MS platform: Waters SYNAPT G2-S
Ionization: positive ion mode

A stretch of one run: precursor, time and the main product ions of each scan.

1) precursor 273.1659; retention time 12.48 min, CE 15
strong (>30%): 180.0918 188.0898 189.9760 204.1734 209.0893 227.9551 230.1621 243.1604 245.2047 250.2025 256.0901 259.0885 273.1673
medium (5-30%): 191.1293 226.1406 230.1261

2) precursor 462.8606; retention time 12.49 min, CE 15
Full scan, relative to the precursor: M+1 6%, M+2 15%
strong (>30%): 122.9246 242.9262 375.7085
medium (5-30%): 123.9420 178.0795 204.0593 291.1575 307.9127 429.2613 436.3867

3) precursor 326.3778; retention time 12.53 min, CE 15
strong (>30%): 191.9509
medium (5-30%): 186.2271 215.1176 231.0714 241.1558 245.1054 265.9127 296.2341 297.7115 298.1481 309.1644 317.1636

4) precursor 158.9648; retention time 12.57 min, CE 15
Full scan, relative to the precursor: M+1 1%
strong (>30%): 105.0725 106.0635 116.0578 117.1011 130.0636 157.0898

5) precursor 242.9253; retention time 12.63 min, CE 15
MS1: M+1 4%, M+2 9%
strong (>30%): 105.0699 132.0726 144.0832 145.0876 170.0952 172.0949 173.1098 175.0968 176.1453 182.0843 186.1039 193.0749 196.0981 202.1142 203.1186 218.1578

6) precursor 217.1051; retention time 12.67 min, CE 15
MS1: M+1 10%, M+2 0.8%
strong (>30%): 112.8409 113.0546 113.1013 128.0474 128.0623 134.0947 134.1627 136.0225 143.0728 146.0733 146.1002 161.0962 162.0987 172.1079 186.1007 204.1228
medium (5-30%): 107.0739 110.0847 117.0597 172.8756 178.1097 188.1391

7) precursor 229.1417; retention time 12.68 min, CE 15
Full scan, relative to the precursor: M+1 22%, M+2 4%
strong (>30%): 104.0485 149.1086 150.0873 158.0940 174.7933 176.1048 186.1008 188.1176 190.0968 198.0984 214.1221 229.1449

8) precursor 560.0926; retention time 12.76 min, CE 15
strong (>30%): 288.8365 560.0910
medium (5-30%): 122.9257 124.9183 174.8947 206.9850 224.0835 225.9604 241.0488 246.1667 274.8671 296.9604 312.9487 318.2251 405.9586 416.1844 425.7979 511.0708 529.2538 532.2564 540.2681 547.7158 548.3041

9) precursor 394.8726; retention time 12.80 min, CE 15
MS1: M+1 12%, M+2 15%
strong (>30%): 127.1363 148.9324 151.1484 163.0103 176.9974 204.1726 222.2665 225.1332 242.3034 271.8807 312.7630 335.1735 357.2322 380.9487

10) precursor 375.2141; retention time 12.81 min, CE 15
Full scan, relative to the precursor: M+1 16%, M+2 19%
strong (>30%): 106.9508 229.0029 256.2365 276.0823 277.1937 309.8026 318.3250 322.3327 331.2267 352.0310 356.0420
medium (5-30%): 263.1327 268.0428

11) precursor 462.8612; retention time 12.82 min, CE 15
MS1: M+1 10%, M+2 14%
strong (>30%): 106.9532 122.9258 232.9076 240.9996 284.2029 323.7498 329.9890 344.3317 384.8082 410.8806 421.1223 445.2742
medium (5-30%): 451.7379 452.0719

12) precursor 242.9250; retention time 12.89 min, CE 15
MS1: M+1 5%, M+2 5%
strong (>30%): 106.0651 107.0766 162.1263 175.0910 181.0934 188.0796 189.1403 228.2330
medium (5-30%): 145.0835 155.0879 180.1767

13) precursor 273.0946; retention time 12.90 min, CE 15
strong (>30%): 109.0778 116.0539 117.0561 124.9238 135.0912 146.0848 160.1004 161.1042 169.0790 171.1020 174.9782 185.0949 201.1026 205.1034 232.1207 240.1029 248.1774 255.1705 260.0921

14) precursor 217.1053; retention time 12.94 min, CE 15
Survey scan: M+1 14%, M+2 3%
strong (>30%): 141.8488 144.0705 147.1025 158.0702 176.1017 190.0691 217.1047
medium (5-30%): 119.9773 131.0619 147.0898 147.9456 169.0789 173.0753 173.1076 175.0953 186.1186

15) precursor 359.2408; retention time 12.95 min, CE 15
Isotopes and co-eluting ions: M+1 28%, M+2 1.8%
strong (>30%): 359.2364 359.2450
medium (5-30%): 122.9256 130.0659 170.9455 172.0911 221.0130 229.1293 240.1133 247.0314 280.0803 287.0687 287.7831 289.2384 303.2009 315.1143 334.1668 346.3694 357.3027

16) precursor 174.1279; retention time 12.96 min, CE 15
strong (>30%): 117.0774 118.0401 122.0687 137.0715 144.0808 147.0898 149.0698 158.1005 162.0991
medium (5-30%): 159.0940 159.1064

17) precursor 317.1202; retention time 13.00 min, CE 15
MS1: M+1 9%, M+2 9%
strong (>30%): 128.0301 130.9673 132.9607 133.9327 136.9697 148.0385 159.1630 186.9214 191.0878 203.0904 203.9805 228.1208 252.2672 261.9795 262.1591 271.0753 275.9898 277.0529 295.6771 317.1241

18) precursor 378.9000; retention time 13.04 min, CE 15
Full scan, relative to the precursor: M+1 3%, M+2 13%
strong (>30%): 109.9597 146.9097 177.0397 200.1077 239.1378 269.9665 296.1157 298.0330 302.1883 319.1601

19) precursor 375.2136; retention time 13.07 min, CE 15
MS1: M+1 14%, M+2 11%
strong (>30%): 102.8884 141.0930 174.0918 209.9038 220.0498 233.8772 251.3101 251.9721 255.2323 294.1854 304.1327 311.0533 318.2639 346.7482 375.2167

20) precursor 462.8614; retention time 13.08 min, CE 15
strong (>30%): 106.0447 106.9509 122.9252 152.1232 162.9383 165.0153 174.9453 215.9872 222.7893 285.1434 327.1764 353.3560 397.7172 403.9094 418.6639 426.8651 438.8712 445.3474
medium (5-30%): 122.9213 165.1449 273.1151 296.9735 405.2494 431.7735

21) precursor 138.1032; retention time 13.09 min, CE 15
strong (>30%): 103.9960 107.0603 122.0718

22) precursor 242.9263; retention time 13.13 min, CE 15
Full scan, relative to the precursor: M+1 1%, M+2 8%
strong (>30%): 124.0864 186.1007
medium (5-30%): 104.0261 107.1035 129.8557 144.0526 146.0737 146.0977 148.0896 148.8195 156.0805 159.0913 163.0982 188.1202 202.0981 212.1042 212.1153 218.0845 219.9160 226.1183 239.0825 241.2918

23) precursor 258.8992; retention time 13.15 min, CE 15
strong (>30%): 121.0672 124.0747 130.0668 132.0667 136.0862 159.0820 171.0598 174.1293 183.0922 188.0678 191.0941 199.0886 200.1195 203.0866 213.1433 216.1474 244.1199

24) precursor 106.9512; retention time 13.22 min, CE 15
strong (>30%): 107.0637 107.0752

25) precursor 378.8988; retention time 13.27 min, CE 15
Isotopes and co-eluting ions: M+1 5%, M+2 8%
strong (>30%): 103.0011 128.0647 134.0085 171.0139 175.2018 178.0881 190.0600 192.2290 199.0955 202.0390 208.9217 218.1182 220.1311 237.1320 241.1591 246.8866 255.0783 257.0767 263.8026 268.1295 268.1856 280.0959 280.2408 290.7389 295.1124 311.8398 320.2077 322.1788 339.0797 349.3328 365.1313 372.9639
medium (5-30%): 141.9104 259.0410

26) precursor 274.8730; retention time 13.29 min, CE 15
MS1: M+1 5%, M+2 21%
strong (>30%): 105.0679 110.0997 128.0612 138.0757 151.0872 158.0710 165.9378 166.1025 167.0645 173.0527 176.1077 179.1118 180.0775 182.0561 188.1431 201.0430 201.0523 207.1061 208.0871 218.0930 218.1639 219.0930 232.1058

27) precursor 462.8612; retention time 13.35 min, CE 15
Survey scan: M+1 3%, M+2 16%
strong (>30%): 122.9246
medium (5-30%): 106.9509 123.0383 124.1151 124.9273 126.1305 150.9744 174.9374 201.8658 343.1613 377.1919 386.0027 405.1140

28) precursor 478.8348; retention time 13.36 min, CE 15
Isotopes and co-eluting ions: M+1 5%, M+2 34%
strong (>30%): 122.9247
medium (5-30%): 123.9283 124.9186 124.9243 149.1086 158.9589 190.9130 208.0162 212.0101 216.8385 277.0235 315.0237 371.1544 373.1588 421.2075 433.2468 440.9318 460.2420

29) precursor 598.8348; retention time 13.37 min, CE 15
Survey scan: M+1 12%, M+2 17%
strong (>30%): 106.9510 122.9252 174.9386 242.9269 258.9015
medium (5-30%): 158.9637 176.9422 226.9484 258.8958 259.9192 310.8414 355.1247 397.1503 580.7429
weak (<5%): 123.1453 162.0143 190.9122 193.9271 200.8650 213.0040 260.9035 326.8790 360.8581 383.6639 488.1690 501.4521 509.1307

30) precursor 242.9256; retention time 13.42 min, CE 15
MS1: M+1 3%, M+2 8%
strong (>30%): 107.9727 116.8792 116.9308 119.0863 124.0904 129.0708 142.9131 145.0519 146.1296 147.9854 150.0227 152.0505 153.9032 160.9796 161.9872 182.9608 184.0907 210.0929 214.1187 216.1490
